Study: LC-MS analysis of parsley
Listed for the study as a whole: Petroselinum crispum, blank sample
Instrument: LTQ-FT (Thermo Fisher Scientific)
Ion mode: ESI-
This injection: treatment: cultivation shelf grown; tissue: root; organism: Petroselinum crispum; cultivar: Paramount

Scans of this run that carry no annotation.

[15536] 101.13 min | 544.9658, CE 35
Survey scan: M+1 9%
abundant [>40%]: m/z 481.0838
low abundance [<10%]: m/z 268.9329	499.2650	500.1821	501.4059	526.2582	527.5402

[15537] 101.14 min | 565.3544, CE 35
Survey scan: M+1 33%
abundant [>40%]: m/z 269.0598	519.4551	521.4422	547.3651
less abundant [10-40%]: m/z 271.2384	393.2590	413.3179	417.4478	433.1757	531.3843

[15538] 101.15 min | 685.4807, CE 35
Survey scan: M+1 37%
abundant [>40%]: m/z 279.2518
less abundant [10-40%]: m/z 255.2272	423.2869
low abundance [<10%]: m/z 447.3051	667.7103

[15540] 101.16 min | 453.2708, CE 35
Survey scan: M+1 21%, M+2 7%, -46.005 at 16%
abundant [>40%]: m/z 407.3363
low abundance [<10%]: m/z 435.1464

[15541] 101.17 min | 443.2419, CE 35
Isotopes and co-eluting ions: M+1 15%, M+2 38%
abundant [>40%]: m/z 369.3494	387.3344	399.3629	407.4478	425.4200
less abundant [10-40%]: m/z 277.3447	388.6950	397.4208	415.4213	424.3902

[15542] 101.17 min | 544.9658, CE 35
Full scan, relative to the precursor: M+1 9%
abundant [>40%]: m/z 481.0494
low abundance [<10%]: m/z 491.5092	499.2153	500.2514	501.3321	526.8167	527.5262

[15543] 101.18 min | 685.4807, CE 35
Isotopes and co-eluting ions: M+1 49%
abundant [>40%]: m/z 279.2586
less abundant [10-40%]: m/z 423.4461
low abundance [<10%]: m/z 668.4694

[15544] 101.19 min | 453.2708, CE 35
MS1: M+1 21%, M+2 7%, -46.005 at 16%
abundant [>40%]: m/z 408.2321
low abundance [<10%]: m/z 409.1758	410.3395	435.4116	436.2039

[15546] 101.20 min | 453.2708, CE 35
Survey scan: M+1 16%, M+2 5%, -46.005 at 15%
abundant [>40%]: m/z 407.3319
low abundance [<10%]: m/z 435.0256

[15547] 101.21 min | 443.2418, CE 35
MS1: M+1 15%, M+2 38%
abundant [>40%]: m/z 387.4025	399.3763	407.3084
less abundant [10-40%]: m/z 353.3404	371.0731	383.1232	389.2725	424.2620	425.1886	425.8171

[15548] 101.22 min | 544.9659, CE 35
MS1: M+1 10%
abundant [>40%]: m/z 481.1149
low abundance [<10%]: m/z 269.1319	323.0012	499.3957	500.3749	501.3848	526.3149	527.5344

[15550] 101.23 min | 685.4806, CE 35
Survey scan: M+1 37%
abundant [>40%]: m/z 279.2683
less abundant [10-40%]: m/z 423.3765
low abundance [<10%]: m/z 447.1695	667.4531

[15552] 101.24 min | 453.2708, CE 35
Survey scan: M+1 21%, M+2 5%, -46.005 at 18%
abundant [>40%]: m/z 407.3440
low abundance [<10%]: m/z 435.0390

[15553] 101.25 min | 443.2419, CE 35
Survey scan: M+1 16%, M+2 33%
abundant [>40%]: m/z 387.3869	399.3873	407.3491
less abundant [10-40%]: m/z 293.0135	353.3635	388.9820	400.2436	424.3084	425.4008	437.4455

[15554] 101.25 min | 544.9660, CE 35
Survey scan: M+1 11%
abundant [>40%]: m/z 481.1002
less abundant [10-40%]: m/z 499.3277	500.4002	526.3986
low abundance [<10%]: m/z 268.8896	471.3713	501.4682	513.1327	516.2898	527.4872

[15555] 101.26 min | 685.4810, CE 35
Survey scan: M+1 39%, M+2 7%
abundant [>40%]: m/z 279.3199
less abundant [10-40%]: m/z 423.4386
low abundance [<10%]: m/z 641.5049	667.4659	668.3499

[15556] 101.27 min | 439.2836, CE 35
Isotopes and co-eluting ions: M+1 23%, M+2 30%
abundant [>40%]: m/z 395.2427	421.3274
less abundant [10-40%]: m/z 271.2066	376.3246	377.4164	393.6718	411.2615
low abundance [<10%]: m/z 158.9453	331.2654	356.3761

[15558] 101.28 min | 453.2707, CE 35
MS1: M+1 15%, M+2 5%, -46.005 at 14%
abundant [>40%]: m/z 407.3503
low abundance [<10%]: m/z 435.0215

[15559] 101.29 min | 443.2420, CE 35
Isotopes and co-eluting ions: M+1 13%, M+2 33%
abundant [>40%]: m/z 353.4330	381.4718	387.4238	389.4015	399.3236	407.3492	425.4227
less abundant [10-40%]: m/z 368.2730	398.2874	424.4447

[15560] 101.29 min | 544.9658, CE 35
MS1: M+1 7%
abundant [>40%]: m/z 481.0786
low abundance [<10%]: m/z 499.3226	500.3625	501.2007	526.4189	527.3970

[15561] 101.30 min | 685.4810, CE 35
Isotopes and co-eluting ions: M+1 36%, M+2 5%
abundant [>40%]: m/z 279.3276
less abundant [10-40%]: m/z 255.3026	423.3282
low abundance [<10%]: m/z 667.4755	668.5344

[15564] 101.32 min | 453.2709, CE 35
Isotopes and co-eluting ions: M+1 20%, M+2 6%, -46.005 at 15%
abundant [>40%]: m/z 407.3595
low abundance [<10%]: m/z 435.0605

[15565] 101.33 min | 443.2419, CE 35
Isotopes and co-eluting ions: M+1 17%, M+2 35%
abundant [>40%]: m/z 387.3008	389.4587	399.1004	407.3937	425.2579
less abundant [10-40%]: m/z 277.2055	293.1314	381.2995	412.8707	436.7687

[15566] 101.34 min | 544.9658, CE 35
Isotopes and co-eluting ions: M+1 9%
abundant [>40%]: m/z 481.1561
less abundant [10-40%]: m/z 499.2092	500.2542	527.5241
low abundance [<10%]: m/z 269.0095	414.1265	473.0115	485.4608	501.1903	526.2971

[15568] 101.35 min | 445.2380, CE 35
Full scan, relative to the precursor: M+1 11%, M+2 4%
abundant [>40%]: m/z 381.1114	401.4659	409.2487
less abundant [10-40%]: m/z 371.1602	400.3838	407.4442	408.3241	427.3991	429.3194	439.2627

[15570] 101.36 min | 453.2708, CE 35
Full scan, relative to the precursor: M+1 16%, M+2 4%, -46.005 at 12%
abundant [>40%]: m/z 407.3412
low abundance [<10%]: m/z 435.0632

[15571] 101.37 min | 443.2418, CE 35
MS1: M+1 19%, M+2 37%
abundant [>40%]: m/z 387.4123	399.2539	407.3550	425.4513
less abundant [10-40%]: m/z 277.2758	353.2894	389.3927	398.3141	406.3857	424.4054

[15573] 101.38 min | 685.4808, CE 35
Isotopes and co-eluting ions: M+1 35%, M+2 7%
abundant [>40%]: m/z 279.2985
less abundant [10-40%]: m/z 423.3185
low abundance [<10%]: m/z 447.3676	641.5627	668.0131

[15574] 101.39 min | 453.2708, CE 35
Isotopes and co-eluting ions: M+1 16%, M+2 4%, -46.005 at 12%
abundant [>40%]: m/z 408.2625
low abundance [<10%]: m/z 435.4180	436.2676

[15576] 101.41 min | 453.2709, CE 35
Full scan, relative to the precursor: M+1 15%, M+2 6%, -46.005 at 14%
abundant [>40%]: m/z 407.3347
low abundance [<10%]: m/z 435.2296
